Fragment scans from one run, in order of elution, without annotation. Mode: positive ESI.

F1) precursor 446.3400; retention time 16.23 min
317.1852 = 9999; 316.1830 = 7704; 133.0858 = 6161; 165.0906 = 4233; 121.0647 = 3581;
166.0941 = 3549; 134.0892 = 3088; 279.2224 = 2661; 429.3112 = 2308; 122.0681 = 2035;
210.1202 = 1875; 278.2194 = 1682; 315.1804 = 1659; 167.0966 = 1559; 209.1171 = 1553;
90.0630 = 1550; 211.1223 = 1402; 135.0902 = 1334; 234.1924 = 922; 235.1963 = 899;
277.2166 = 878; 233.1893 = 854; 177.1114 = 773; 360.0272 = 705; 178.1138 = 691;
91.0635 = 674; 227.1976 = 597; 147.0790 = 521; 273.1595 = 476; 179.1174 = 466;
148.0836 = 434; 123.0716 = 417

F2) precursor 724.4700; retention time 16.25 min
103.0388 = 9999; 104.0421 = 1701; 277.2158 = 1409; 278.2189 = 1345; 233.1893 = 1089;
234.1926 = 961; 147.0648 = 910; 165.0905 = 700; 121.0645 = 616; 147.0802 = 521;
105.0430 = 500; 133.0857 = 432; 279.2220 = 421

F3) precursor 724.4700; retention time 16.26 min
706.5028 = 9999; 707.5354 = 5248; 235.0975 = 3525; 277.2138 = 3127; 278.2052 = 2942;
594.3724 = 2445; 279.1490 = 2146; 322.2853 = 1904; 321.2600 = 1488; 236.0869 = 1394;
595.4240 = 1041; 323.2050 = 1011; 191.0277 = 965; 280.1534 = 837; 324.1702 = 695;
233.1740 = 692; 593.3738 = 679; 367.2020 = 606; 234.2245 = 572; 412.3371 = 540;
237.0984 = 523; 304.3204 = 410; 368.2739 = 401

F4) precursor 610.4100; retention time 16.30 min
593.4244 = 9999; 355.0785 = 3291; 227.1605 = 1328

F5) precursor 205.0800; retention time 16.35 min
149.0624 = 9999; 187.1510 = 7153; 135.1721 = 5053; 177.1842 = 3313; 163.1731 = 2861;
190.2062 = 1361; 159.1435 = 1345; 161.1592 = 1125; 121.1546 = 996; 133.0626 = 950;
188.1228 = 903; 158.0864 = 846; 137.1004 = 758; 168.9827 = 677; 108.9968 = 634;
131.1184 = 617; 194.9549 = 513; 143.1357 = 461; 123.0154 = 412

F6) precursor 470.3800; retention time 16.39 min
453.3847 = 9999; 452.4270 = 4443; 383.3940 = 3459; 385.3106 = 1338; 461.8097 = 1208;
410.3685 = 990; 412.3351 = 956; 425.4199 = 707; 435.3646 = 548; 382.3564 = 532;
451.4846 = 507; 271.1712 = 491; 438.4410 = 462; 386.3428 = 441; 300.3700 = 433;
434.4759 = 404

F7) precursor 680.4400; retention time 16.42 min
103.0389 = 9999; 104.0421 = 1915; 277.2158 = 1578; 680.4484 = 1388; 278.2189 = 1373;
147.0648 = 1087; 279.2217 = 915; 234.1926 = 775; 165.0906 = 743; 105.0430 = 721;
235.1168 = 644; 233.1892 = 643; 121.0646 = 608; 133.0857 = 486; 236.1206 = 425;
166.0939 = 416

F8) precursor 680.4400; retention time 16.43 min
663.5146 = 9999; 662.5368 = 5864; 235.1079 = 4626; 278.2233 = 4047; 277.2306 = 3364;
279.1659 = 3337; 551.3383 = 3281; 550.4008 = 2903; 323.2693 = 2295; 236.1021 = 2207;
321.2553 = 1985; 322.2496 = 1950; 280.1726 = 1027; 233.2056 = 981; 191.0771 = 952;
324.2234 = 914; 549.3720 = 807; 234.2009 = 758; 237.1639 = 693; 255.1821 = 649;
192.0849 = 597; 578.4353 = 591; 209.1435 = 571; 165.0504 = 538; 210.1640 = 512;
281.2054 = 495; 147.0232 = 455; 300.2393 = 435; 193.1240 = 433; 368.2416 = 432;
411.4279 = 428; 299.3141 = 402; 256.1999 = 401

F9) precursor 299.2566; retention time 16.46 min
282.2740 = 9999; 281.3110 = 7699; 199.0515 = 1911; 257.3061 = 1691; 229.2360 = 1035;
177.1913 = 859; 243.2050 = 846; 193.1503 = 807; 239.1734 = 660; 225.1418 = 638;
215.0577 = 638; 155.1935 = 561; 241.2009 = 546; 270.3409 = 542; 254.2090 = 517;
264.3119 = 517; 227.2242 = 503; 283.2220 = 433; 246.1976 = 414

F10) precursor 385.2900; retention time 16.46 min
121.0645 = 9999; 122.0679 = 6137; 165.0907 = 4181; 272.1562 = 3790; 119.0487 = 3684;
166.0942 = 3566; 149.0598 = 3369; 133.0852 = 2775; 273.1578 = 2768; 134.0894 = 1670;
135.0808 = 1429; 137.0558 = 1334; 227.0240 = 1303; 219.1331 = 1266; 135.9807 = 1260;
93.0698 = 1220; 135.0907 = 1197; 281.0705 = 1112; 123.0393 = 1105; 227.1359 = 1086;
148.1839 = 1081; 220.9593 = 1068; 99.8585 = 1053; 322.1747 = 1032; 122.1523 = 1023;
173.0841 = 1000; 198.1059 = 1000

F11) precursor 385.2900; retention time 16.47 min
273.1916 = 9999; 272.2046 = 6430; 271.1921 = 1913; 385.2936 = 1597; 367.4404 = 1316

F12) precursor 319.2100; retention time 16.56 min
301.2211 = 9999; 197.1031 = 9257; 263.0907 = 6772; 207.1417 = 1546; 273.2220 = 1219;
137.0755 = 926; 149.1501 = 831; 179.1326 = 809; 259.1363 = 779; 165.1321 = 652;
135.1490 = 548; 302.2015 = 541; 191.2257 = 529; 283.3026 = 502; 123.0435 = 501;
275.2051 = 497; 151.0203 = 454; 235.1301 = 437; 217.2030 = 422; 245.1184 = 404;
287.2828 = 400

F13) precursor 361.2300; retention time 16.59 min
343.2900 = 9999; 305.2009 = 1987; 325.3246 = 1516; 303.3407 = 1303; 333.3379 = 1265;
344.3110 = 1247; 319.3149 = 1201; 243.2327 = 1198; 123.0432 = 1054; 329.3722 = 1003;
235.2892 = 968; 259.1700 = 959; 233.2947 = 948; 249.3050 = 838; 109.1411 = 835;
149.1529 = 763; 205.2098 = 712; 301.3049 = 677; 245.3005 = 621; 247.2797 = 601;
315.3916 = 581; 195.2267 = 576; 287.2873 = 549; 263.2784 = 537; 179.1156 = 509;
217.1725 = 500; 165.1716 = 477; 332.2592 = 453; 342.2612 = 413

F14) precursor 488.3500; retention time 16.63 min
133.0857 = 9999; 165.0906 = 7499; 277.2158 = 7289; 121.0646 = 6083; 359.2057 = 5009;
233.1893 = 3342; 209.1168 = 3015; 177.1116 = 2409; 147.0803 = 1571; 271.1541 = 858;
315.1791 = 850; 103.0389 = 626; 471.3312 = 600; 149.0962 = 476; 140.1431 = 458;
321.2425 = 422; 163.1114 = 408

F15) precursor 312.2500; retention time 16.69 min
183.1122 = 9999; 294.2919 = 992; 295.3368 = 497; 263.2422 = 440

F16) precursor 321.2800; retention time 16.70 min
303.2620 = 9999; 321.2821 = 5732; 261.2863 = 1019; 235.2699 = 854; 233.2087 = 774;
285.2808 = 771; 193.2308 = 635; 179.1268 = 536; 163.2013 = 493; 277.3031 = 476;
151.1915 = 454; 177.1567 = 430; 265.1605 = 426

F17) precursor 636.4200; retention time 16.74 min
103.0389 = 9999; 104.0422 = 2088; 278.2188 = 1245; 277.2159 = 1225; 233.1892 = 1111;
121.0646 = 931; 234.1926 = 920; 279.2220 = 831; 165.0906 = 818; 105.0430 = 815;
147.0648 = 756; 166.0941 = 488; 147.0802 = 465; 235.1962 = 441

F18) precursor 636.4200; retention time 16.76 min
619.4818 = 9999; 507.3412 = 4714; 506.3869 = 2459; 235.1132 = 2246; 279.2132 = 2228;
278.2250 = 2115; 277.2207 = 1776; 323.3033 = 1701; 618.4135 = 1661; 236.1763 = 1452;
322.2897 = 1337; 321.1939 = 1208; 237.1326 = 752; 280.1686 = 718; 191.0589 = 555;
505.4853 = 493; 281.2113 = 491; 234.2312 = 446; 209.1017 = 422; 324.2223 = 414;
305.3804 = 403

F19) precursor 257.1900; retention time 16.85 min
239.2641 = 9999; 201.2219 = 4572; 187.1746 = 1933; 229.2442 = 1546; 197.1798 = 1542;
240.1528 = 1112; 173.1446 = 676; 157.1638 = 556; 199.1992 = 539; 147.1791 = 509;
149.1905 = 508; 175.0787 = 482; 159.1554 = 420

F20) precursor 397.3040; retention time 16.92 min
379.2844 = 9999; 397.2989 = 4758; 337.2394 = 3498; 365.1569 = 1908; 341.1390 = 1649;
361.3154 = 1577; 380.3766 = 1410; 275.1621 = 1365; 351.3527 = 1160; 253.2324 = 1065;
323.2901 = 925; 135.0878 = 735; 369.3594 = 595; 339.3012 = 568; 149.0926 = 551;
225.1906 = 523; 309.2312 = 510; 255.2064 = 503; 338.3200 = 488; 378.3116 = 475;
295.2748 = 457; 283.1895 = 441; 247.1615 = 421; 269.2735 = 404

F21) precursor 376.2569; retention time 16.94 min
358.3401 = 9999; 293.1887 = 4258; 292.2439 = 3293; 359.2028 = 3153; 302.2818 = 2200;
275.2319 = 1785; 341.0389 = 1772; 332.3250 = 1144; 291.1884 = 1120; 274.3261 = 1094;
319.2762 = 1077; 320.3516 = 987; 318.3148 = 906; 316.2230 = 893; 260.2034 = 697;
251.2168 = 683; 234.1963 = 613; 344.2743 = 577; 209.0981 = 575; 233.1317 = 570

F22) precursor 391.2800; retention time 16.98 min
373.2391 = 9999; 279.1778 = 9403; 148.9834 = 9174; 391.2747 = 5263; 307.2482 = 5078;
289.2207 = 3808; 359.3143 = 3166; 113.0540 = 2851; 261.0909 = 2759; 166.9907 = 1776;
306.2438 = 1709; 374.2139 = 1593; 355.3242 = 1328; 335.3122 = 1316; 345.3437 = 1257;
333.2852 = 1026; 308.2499 = 957; 363.3727 = 829; 331.3470 = 759; 195.1974 = 673;
321.3188 = 657; 293.2687 = 574; 349.2871 = 543; 329.4105 = 542; 303.3319 = 519;
277.1760 = 455; 347.3410 = 447; 317.2896 = 442

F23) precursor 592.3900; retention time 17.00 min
103.0389 = 9999; 104.0421 = 2351; 278.2187 = 1405; 277.2156 = 1355; 165.0905 = 1225;
279.2222 = 1224; 105.0429 = 1052; 147.0648 = 838; 121.0645 = 798; 233.1893 = 724;
166.0938 = 662; 234.1923 = 643; 235.1172 = 612; 236.1203 = 457; 209.1166 = 425;
133.0856 = 422

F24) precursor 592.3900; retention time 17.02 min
575.4537 = 9999; 463.3158 = 7431; 462.3113 = 4357; 574.4320 = 2116; 279.2155 = 2069;
235.1546 = 1854; 278.2293 = 1781; 323.3717 = 1686; 277.2660 = 1521; 322.3077 = 1452;
236.1411 = 1399; 321.3003 = 997; 237.1811 = 992; 209.1633 = 927; 461.3482 = 856;
280.1764 = 739; 281.2161 = 609; 210.2290 = 562; 165.1651 = 558; 191.1075 = 466;
192.1460 = 406

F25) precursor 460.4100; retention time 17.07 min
348.3340 = 9999; 443.3971 = 3769; 321.3114 = 3510; 442.3157 = 3073; 404.3245 = 1747;
403.3257 = 916; 349.4311 = 849; 140.1010 = 803; 415.3664 = 718; 425.4195 = 713;
451.8731 = 627; 401.3152 = 464; 402.4934 = 453; 255.2317 = 411

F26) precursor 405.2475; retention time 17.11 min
303.1810 = 9999; 375.2508 = 5869; 291.1936 = 1988; 321.1911 = 944

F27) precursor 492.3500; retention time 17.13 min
303.1812 = 9999; 375.2510 = 8144; 405.2485 = 7314; 364.2775 = 1859; 363.2737 = 1828;
209.1179 = 501; 486.1629 = 422; 432.3199 = 410

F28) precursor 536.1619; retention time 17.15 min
299.0614 = 9999; 281.0508 = 5800; 149.0447 = 5117; 415.0361 = 4035; 344.9759 = 2229;
167.0552 = 1592; 359.0280 = 1494; 221.0839 = 1001; 223.0632 = 936; 341.0172 = 788;
239.0944 = 620; 326.9653 = 517

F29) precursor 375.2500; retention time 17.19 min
291.1938 = 9999; 375.2507 = 6284; 318.1810 = 878; 274.1672 = 750; 259.1438 = 511;
207.1362 = 437

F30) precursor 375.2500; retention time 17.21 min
291.2304 = 9999; 274.1732 = 6381; 259.1587 = 2973; 318.2173 = 2027; 317.2619 = 1650;
357.2867 = 1023; 331.2863 = 686; 292.1729 = 668

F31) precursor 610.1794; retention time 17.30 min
355.0693 = 9999; 285.0093 = 2705; 221.0838 = 2590; 299.0613 = 2240; 149.0447 = 1703;
239.0943 = 1595; 281.0508 = 1224; 400.9843 = 1061; 415.0359 = 1004; 418.9948 = 773;
344.9758 = 464; 167.0552 = 461

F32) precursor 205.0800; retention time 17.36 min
177.1270 = 9999; 177.0906 = 5440; 135.0802 = 5051; 149.0957 = 2435; 107.0490 = 1783;
163.1114 = 1318; 149.1321 = 1198; 121.1009 = 978; 135.1165 = 944; 149.0595 = 936;
187.1111 = 797; 159.0799 = 601; 109.1010 = 524; 107.0851 = 456

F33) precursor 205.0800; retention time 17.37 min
149.1367 = 9999; 135.1363 = 9555; 187.2206 = 7348; 177.1953 = 6347; 163.1219 = 3964;
145.1087 = 3427; 152.1151 = 1240; 109.1185 = 1161; 123.1431 = 792; 175.0406 = 733;
159.0572 = 701; 160.9991 = 693; 188.1155 = 554; 137.1250 = 445; 82.9118 = 427;
131.1709 = 420

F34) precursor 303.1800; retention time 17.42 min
285.2521 = 9999; 219.1999 = 5010; 247.0903 = 4137; 220.1177 = 2108; 233.2439 = 1938;
135.0952 = 1625; 257.2768 = 1547; 201.1024 = 1268; 243.1548 = 1025; 245.2729 = 929;
261.2152 = 917; 177.1231 = 903; 275.2540 = 818; 229.2302 = 673; 181.1812 = 626;
215.2010 = 625; 163.1320 = 623; 189.1199 = 617; 284.1803 = 602; 175.1434 = 538;
149.0683 = 538; 179.1247 = 526; 191.1171 = 466; 203.1273 = 442

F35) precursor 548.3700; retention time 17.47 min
418.2790 = 9999; 419.2766 = 7719; 531.4344 = 6225; 530.4167 = 5214; 417.3081 = 4148;
235.1780 = 1835; 278.2690 = 1673; 236.1530 = 1409; 277.2714 = 1305; 279.2464 = 1258;
505.4055 = 1122; 322.3134 = 938; 165.0571 = 899; 209.1147 = 797; 323.2931 = 715;
210.1521 = 708; 237.1758 = 659; 321.2534 = 567; 166.0708 = 525; 280.1721 = 522;
254.2238 = 487; 253.1811 = 465

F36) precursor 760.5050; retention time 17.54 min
227.2002 = 9999; 103.0390 = 4453; 184.0731 = 4004; 149.0448 = 523; 299.0616 = 432

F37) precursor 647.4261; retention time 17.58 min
563.4695 = 9999; 629.5370 = 5229; 545.5189 = 3813; 547.4770 = 2073; 591.5214 = 1897;
638.6662 = 1479; 630.5275 = 1363; 546.5831 = 998; 564.4833 = 493; 615.6182 = 439

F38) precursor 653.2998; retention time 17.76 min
597.3190 = 9999; 635.3657 = 2081; 541.2310 = 1775; 579.2953 = 1019; 581.3179 = 435

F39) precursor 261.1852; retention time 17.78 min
243.2412 = 9999; 177.1547 = 7618; 163.1302 = 4959; 135.1068 = 3857; 191.1754 = 3136;
149.1763 = 2965; 205.2638 = 2187; 203.1652 = 1831; 244.2046 = 1318; 201.0949 = 1230;
189.2091 = 1139; 217.1944 = 1081; 219.2479 = 746; 139.1161 = 722; 123.0867 = 702;
159.0437 = 598; 233.2506 = 572; 215.1338 = 413

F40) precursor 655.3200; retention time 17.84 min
599.3625 = 9999; 543.2906 = 1099; 637.4073 = 912; 598.6485 = 492

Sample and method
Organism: Homo sapiens
Mass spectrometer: LTQ Orbitrap Velos
Material: primary lung fibroblasts
Method: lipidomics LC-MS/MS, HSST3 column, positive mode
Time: 24 h
Treatment: icMERS-CoV infection
Dataset: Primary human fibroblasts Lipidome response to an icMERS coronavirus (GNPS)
